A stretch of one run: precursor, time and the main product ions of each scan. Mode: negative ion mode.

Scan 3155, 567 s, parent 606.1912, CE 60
- (127.8691 999)
- (125.8718 837)
- (99.9242 797)
- (513.5004 582)
- (521.3498 575)
- (316.9077 531)
- (177.9395 433)
- (52.9858 348)
- (57.9245 343)

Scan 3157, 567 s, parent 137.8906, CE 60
- (99.9244 999)
- (100.9246 380)
- (93.0330 216)
- (137.8902 135)
- (101.9225 73)
- (88.8827 42)
- (94.0358 41)
- (83.1120 38)

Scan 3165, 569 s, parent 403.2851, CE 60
- (92.3411 999)
- (238.2141 244)
- (255.4525 229)
- (65.7121 205)
- (161.5476 198)
- (83.5666 197)
- (187.2608 196)
- (50.3328 195)
- (62.9851 187)
- (51.8271 182)
- (76.7991 172)
- (59.6098 162)
- (61.7774 160)

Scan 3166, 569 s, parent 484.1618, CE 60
- (99.9242 999)
- (116.9271 757)
- (160.0608 657)
- (228.2198 574)
- (202.1583 562)
- (323.2785 561)
- (247.7375 554)
- (293.8116 531)
- (299.3459 510)
- (167.1940 507)
- (336.8179 492)
- (188.7737 458)
- (69.0130 457)
- (59.0421 414)

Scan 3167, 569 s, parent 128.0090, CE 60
- (92.3414 999)
- (121.7053 190)
- (79.2804 187)
- (69.7444 178)

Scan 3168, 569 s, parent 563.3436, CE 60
- (61.9867 999)
- (151.1441 297)
- (177.8656 271)
- (317.9889 271)
- (153.8503 244)
- (208.1633 232)
- (53.9133 186)

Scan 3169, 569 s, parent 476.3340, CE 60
- (61.9869 999)
- (170.0195 32)
- (116.9404 31)

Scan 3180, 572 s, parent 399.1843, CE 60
- (99.9242 999)
- (116.9271 922)
- (115.9193 204)
- (259.9499 126)
- (167.0031 122)

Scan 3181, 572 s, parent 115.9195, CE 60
- (99.9244 999)
- (115.9194 137)
- (100.9245 47)

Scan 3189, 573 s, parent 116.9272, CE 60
- (99.9244 999)
- (100.9245 139)
- (116.9272 111)

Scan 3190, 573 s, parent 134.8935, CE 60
- (99.9244 999)
- (134.8935 442)
- (100.9244 96)

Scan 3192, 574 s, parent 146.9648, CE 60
- (61.9869 999)

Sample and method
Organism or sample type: Rattus norvegicus
Acquired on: Thermo Q Exactive Orbitrap
Material: feces
Dose: 0.07875 g/kg body weight
Time: 2 weeks
Treatment: Rhododendron molle extract
Health: CCl4-induced liver fibrosis
Sample: sample source: RM
Title: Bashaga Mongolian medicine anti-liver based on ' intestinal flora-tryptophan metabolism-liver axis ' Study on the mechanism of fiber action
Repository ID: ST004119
